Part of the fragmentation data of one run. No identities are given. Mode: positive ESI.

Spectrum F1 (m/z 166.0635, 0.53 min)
mz,norm. int.
84.9601,895
124.0484,224
125.9827,224
142.0439,269
142.9620,186
143.0025,179
143.9971,254
148.0637,254
149.0460,999
162.0109,343

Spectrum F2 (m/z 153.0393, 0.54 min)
mz,norm. int.
111.9674,50
127.0789,58
130.0182,64
130.9751,44
136.0116,48
153.0386,999

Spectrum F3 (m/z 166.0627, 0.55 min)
mz,norm. int.
84.9578,999
87.0421,206
124.0488,405
125.9875,660
126.9872,273
134.0412,198
143.9985,462
147.0416,182
149.0400,388
150.9971,413

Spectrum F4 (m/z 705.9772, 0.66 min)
mz,norm. int.
308.9393,85
359.9059,98
550.0640,92
602.0280,393
622.0237,118
644.0150,999
644.5798,85
644.9578,118
645.0130,154
705.9804,934

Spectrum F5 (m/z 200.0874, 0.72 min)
mz,norm. int.
106.9615,92
107.0839,76
136.9293,71
158.9602,76
168.9841,113
176.9701,66
182.0930,71
190.9172,84
190.9998,100
200.0885,999

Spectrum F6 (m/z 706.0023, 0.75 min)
mz,norm. int.
86.0985,95
127.0067,71
285.9469,81
295.9609,84
331.9545,71
602.0193,138
644.0140,999
645.0310,119
668.8257,87
691.0363,84

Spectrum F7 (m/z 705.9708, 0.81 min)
mz,norm. int.
84.9576,67
88.0777,85
158.0213,67
355.2149,105
602.0276,297
623.1814,70
644.0090,999
645.0215,187
685.9683,92
705.9704,571

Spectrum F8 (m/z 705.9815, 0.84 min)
mz,norm. int.
233.0042,97
431.9141,135
554.8941,97
594.2966,103
602.0363,271
603.0122,103
644.0038,999
645.0173,110
677.9716,129
705.9855,567

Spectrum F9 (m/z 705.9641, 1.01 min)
mz,norm. int.
455.9932,108
522.0054,105
579.5430,124
582.0125,377
589.5441,124
597.9881,105
601.9345,121
643.9132,121
644.0082,999
644.9936,128

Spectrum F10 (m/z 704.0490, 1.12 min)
mz,norm. int.
209.9428,69
327.9462,66
343.7798,89
388.3946,86
398.0108,101
586.0700,81
602.0255,337
644.0125,999
645.0090,242
686.9854,83

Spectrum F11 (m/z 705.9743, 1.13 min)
mz,norm. int.
309.0001,110
436.0080,103
518.0020,94
573.9875,100
602.0154,157
604.5299,88
622.0441,125
644.0085,999
645.0178,391
685.9648,94

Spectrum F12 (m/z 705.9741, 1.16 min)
mz,norm. int.
82.9428,81
83.0548,65
86.0952,67
357.2475,69
468.0091,65
602.0315,419
622.0164,72
644.0115,999
645.0177,103
705.9832,894

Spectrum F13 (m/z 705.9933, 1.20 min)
mz,norm. int.
184.9698,97
375.9563,106
377.0496,100
458.9944,82
560.7231,100
582.0273,94
602.0331,195
644.0115,999
644.9954,94
685.9775,156

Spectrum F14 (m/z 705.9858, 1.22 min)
mz,norm. int.
297.0388,66
389.0533,113
456.9120,74
575.2491,63
602.0214,116
622.0296,82
626.8696,71
644.0118,999
645.0322,100
705.9833,712

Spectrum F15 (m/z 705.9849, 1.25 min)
mz,norm. int.
254.9351,84
335.8622,77
477.9901,65
503.4216,67
529.8183,74
582.0082,146
602.0131,309
603.0196,158
644.0122,999
705.9874,448

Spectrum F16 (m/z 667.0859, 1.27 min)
mz,norm. int.
115.0375,101
246.9236,76
296.9455,113
352.8534,85
455.8050,117
506.9024,82
525.8521,79
539.9965,107
622.0386,999
623.0311,135

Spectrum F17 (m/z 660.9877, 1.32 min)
mz,norm. int.
276.1036,253
290.0959,229
320.8942,205
487.7458,289
495.2716,253
513.1738,301
533.7490,241
561.6615,361
602.0291,217
660.9947,999

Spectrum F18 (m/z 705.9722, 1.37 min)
mz,norm. int.
83.9760,49
86.0960,49
394.9070,57
519.3638,67
602.0162,142
641.5031,49
643.8951,85
644.0099,999
645.0173,207
705.9781,532

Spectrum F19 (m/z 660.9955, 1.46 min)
mz,norm. int.
125.0323,849
344.7735,575
482.1921,599
509.1501,525
559.4251,999
583.0044,949
622.1992,699
622.4918,625
624.8403,599
627.8959,625

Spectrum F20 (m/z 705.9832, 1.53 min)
mz,norm. int.
361.0316,77
455.9944,77
511.9464,69
602.0284,212
611.9928,69
644.0032,999
644.0585,69
645.0090,138
685.9949,110
705.9898,846

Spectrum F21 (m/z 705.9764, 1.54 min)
mz,norm. int.
409.2753,103
503.0970,106
582.0323,118
602.0211,205
640.9298,109
643.9290,106
644.0106,999
645.0258,221
647.0134,140
705.9844,728

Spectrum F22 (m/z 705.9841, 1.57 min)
mz,norm. int.
204.9733,103
243.9436,83
519.9992,86
563.8279,70
602.0214,217
608.0301,64
622.0425,70
644.0143,999
645.0305,191
705.9782,641

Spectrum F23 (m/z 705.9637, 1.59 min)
mz,norm. int.
86.0925,63
88.0543,83
355.9939,77
373.9607,80
602.0129,127
637.9888,69
643.9387,162
644.0150,999
645.0226,83
685.9814,138

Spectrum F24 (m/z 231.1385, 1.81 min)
mz,norm. int.
126.0909,999
143.1164,98
144.9570,83
189.1190,63
189.9805,72
200.0870,72
213.1189,200
214.0226,101
231.1396,72

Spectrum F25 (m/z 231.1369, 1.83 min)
mz,norm. int.
84.0800,82
86.0932,79
126.0907,999
179.0439,94
185.1244,146
189.1214,125
193.1299,85
212.9456,91
213.1213,107
231.1340,222

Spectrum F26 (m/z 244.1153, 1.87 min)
mz,norm. int.
85.0652,115
168.0446,79
181.0923,115
202.9732,56
210.0368,121
227.1019,52
244.1149,999

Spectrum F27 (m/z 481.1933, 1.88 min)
mz,norm. int.
146.0077,63
215.0166,44
227.9074,113
272.9604,58
276.0764,61
307.1480,119
425.0015,52
431.5300,50
453.8533,61
481.1894,999

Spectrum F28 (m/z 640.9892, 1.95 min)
mz,norm. int.
186.0816,863
254.9450,909
338.9424,590
401.0607,999
454.9925,568
462.1477,568
509.1011,545
519.9985,590
523.2067,727
558.5493,727

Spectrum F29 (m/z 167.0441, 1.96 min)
mz,norm. int.
83.0170,95
84.9611,127
86.9927,69
121.0418,132
122.0236,274
125.9872,84
140.0305,127
143.9962,243
150.0596,82
167.0432,999

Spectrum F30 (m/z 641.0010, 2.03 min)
mz,norm. int.
191.9957,315
279.1392,358
287.9504,532
330.1026,326
331.1237,554
341.8894,315
410.0264,402
578.9232,369
602.0232,966
640.9966,999

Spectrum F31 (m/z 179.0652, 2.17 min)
mz,norm. int.
91.0535,205
119.0478,999
124.1165,191
149.0444,234
153.0702,191
154.0173,142

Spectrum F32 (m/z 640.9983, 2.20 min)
mz,norm. int.
90.9758,232
218.0454,192
311.9490,224
393.9792,248
413.5003,312
509.9941,272
540.0114,384
583.0148,280
602.0242,999
641.0064,471

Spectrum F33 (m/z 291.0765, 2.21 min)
mz,norm. int.
96.0889,99
146.0594,160
154.9555,114
195.0534,129
207.0511,171
232.0815,91
239.0781,122
243.1068,114
289.0916,999
289.1254,141

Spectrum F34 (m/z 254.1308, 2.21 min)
mz,norm. int.
87.0437,106
89.0583,438
103.0374,547
103.0747,112
131.0695,294
133.0837,497
207.1211,471
213.9189,79
235.1171,117
239.1483,999

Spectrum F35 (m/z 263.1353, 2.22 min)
mz,norm. int.
95.0906,55
120.8927,45
177.0986,40
196.9034,43
230.9245,48
235.0854,63
238.9453,43
244.1130,61
261.1294,999
263.1339,383

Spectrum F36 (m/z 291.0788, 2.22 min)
mz,norm. int.
85.0997,60
117.0694,40
130.0660,49
132.9741,56
177.0388,68
247.0788,86
265.0960,53
280.9934,46
289.0861,999
291.0782,450

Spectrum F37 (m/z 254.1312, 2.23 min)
mz,norm. int.
87.0437,201
89.0580,617
103.0375,751
103.0745,121
121.0843,311
131.0713,135
133.0847,659
207.1210,539
235.1184,195
239.1487,999

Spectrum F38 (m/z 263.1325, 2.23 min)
mz,norm. int.
81.0365,34
134.9425,32
187.0737,37
208.0610,37
219.1379,37
258.0154,32
259.0543,37
261.1298,999
263.1340,222

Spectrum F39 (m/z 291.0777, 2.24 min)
mz,norm. int.
133.0143,41
171.1414,41
192.0178,42
221.0654,42
231.0802,71
251.0775,38
265.1038,67
267.1377,41
289.0865,999
291.0777,538

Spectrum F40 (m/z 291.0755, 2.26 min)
mz,norm. int.
114.9508,65
119.0841,83
151.0306,140
155.9738,83
177.0443,101
178.0433,86
250.9697,59
272.0905,62
289.0879,999
291.0735,199

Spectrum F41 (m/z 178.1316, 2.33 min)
mz,norm. int.
119.0459,999
126.9692,305
135.9405,219
137.9624,292
154.9394,280
155.0421,390
158.0327,426
160.1477,219
174.9489,305

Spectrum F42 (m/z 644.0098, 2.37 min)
mz,norm. int.
167.9834,54
205.0923,68
333.0987,59
477.9964,59
547.1552,65
563.5238,63
602.0247,180
641.0078,523
641.5286,65
644.0110,999

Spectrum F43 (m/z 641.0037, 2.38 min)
mz,norm. int.
143.0774,181
307.6885,187
309.1526,193
433.1057,181
436.9497,240
495.9236,199
589.2275,228
602.0189,830
622.0142,187
641.0086,999

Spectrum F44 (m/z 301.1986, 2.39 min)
mz,norm. int.
89.0586,215
133.0846,325
134.0845,35
177.1120,227
195.1210,52
283.1729,999
284.1740,211

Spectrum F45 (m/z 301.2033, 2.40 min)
mz,norm. int.
89.0590,237
133.0847,270
177.1104,148
195.1184,31
239.1487,34
283.1738,999
284.1797,159

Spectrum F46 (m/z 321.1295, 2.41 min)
mz,norm. int.
261.1264,79
319.0932,44
319.1348,999

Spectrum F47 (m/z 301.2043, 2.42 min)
mz,norm. int.
89.0584,351
133.0853,268
177.1100,99
195.1209,40
239.1488,32
283.1740,999
284.1778,144

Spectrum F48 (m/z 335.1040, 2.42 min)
mz,norm. int.
177.0412,43
233.0714,65
247.0844,69
251.0813,78
274.0504,38
274.9621,50
275.1112,132
333.0739,50
333.1131,999
335.1055,444

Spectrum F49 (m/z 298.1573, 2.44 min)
mz,norm. int.
89.0582,792
103.0377,999
131.0718,390
133.0844,614
147.0644,165
163.0941,195
175.0943,291
177.1142,226
251.1459,270
283.1717,949

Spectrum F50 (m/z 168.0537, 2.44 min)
mz,norm. int.
84.9581,101
113.0352,43
126.0488,113
129.0314,41
135.0508,84
139.0513,134
144.0017,50
144.9941,38
148.0584,93
168.0537,999

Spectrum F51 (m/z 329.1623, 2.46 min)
mz,norm. int.
103.0383,999
103.0752,105
104.0435,88
147.0612,76
163.0947,104
191.0913,110
235.1148,128
265.1272,595
311.1305,448
312.1410,85

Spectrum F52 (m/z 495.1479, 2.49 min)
mz,norm. int.
178.0723,72
238.1827,97
245.0825,78
273.0380,97
328.0089,83
343.4117,75
375.1988,148
383.1960,72
473.0594,75
495.1478,999

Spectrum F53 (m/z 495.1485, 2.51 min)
mz,norm. int.
142.9338,85
197.0125,65
224.8753,82
332.1584,77
342.9677,97
373.0414,70
379.0925,70
394.1143,67
401.1155,70
495.1497,999

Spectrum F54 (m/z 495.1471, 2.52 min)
mz,norm. int.
117.0645,64
135.1109,123
141.9291,74
192.0929,74
197.0807,67
338.8545,70
376.2032,104
393.1403,123
486.0056,77
495.1501,999

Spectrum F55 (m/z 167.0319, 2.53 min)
mz,norm. int.
77.0384,72
79.0576,157
84.9593,98
101.9412,101
102.9700,117
113.9646,69
119.0520,104
125.9864,93
126.0894,80
167.0326,999

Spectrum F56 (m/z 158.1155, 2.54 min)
mz,norm. int.
83.0850,54
97.0634,198
106.9915,139
107.0231,50
115.9659,42
116.9284,55
134.9839,37
142.9648,35
149.0606,55
158.1172,999

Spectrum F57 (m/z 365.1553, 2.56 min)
mz,norm. int.
149.0180,61
190.8723,50
196.0798,59
227.1250,68
305.1546,61
331.9981,52
348.1355,58
360.9310,70
363.1646,304
365.1571,999

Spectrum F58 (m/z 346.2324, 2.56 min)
mz,norm. int.
89.0589,476
133.0854,441
134.0884,59
177.1110,145
221.1378,66
239.1470,61
327.2001,999
328.2036,271
329.2057,64
344.2303,76

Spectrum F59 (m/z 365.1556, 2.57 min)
mz,norm. int.
305.1563,111
306.1569,47
363.1611,999
365.1592,180

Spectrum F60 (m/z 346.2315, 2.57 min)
mz,norm. int.
89.0591,383
133.0845,406
134.0885,36
177.1097,168
221.1367,56
239.1489,33
283.1747,41
327.2006,999
328.2018,290
344.2278,44

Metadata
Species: Homo sapiens
MS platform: maXis
Study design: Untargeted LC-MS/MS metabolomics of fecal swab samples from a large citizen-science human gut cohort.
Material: feces
Clinical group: unhealthy (not otherwise specified)
Extract: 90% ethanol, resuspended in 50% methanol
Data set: AmericanGut3K dataset
Accession: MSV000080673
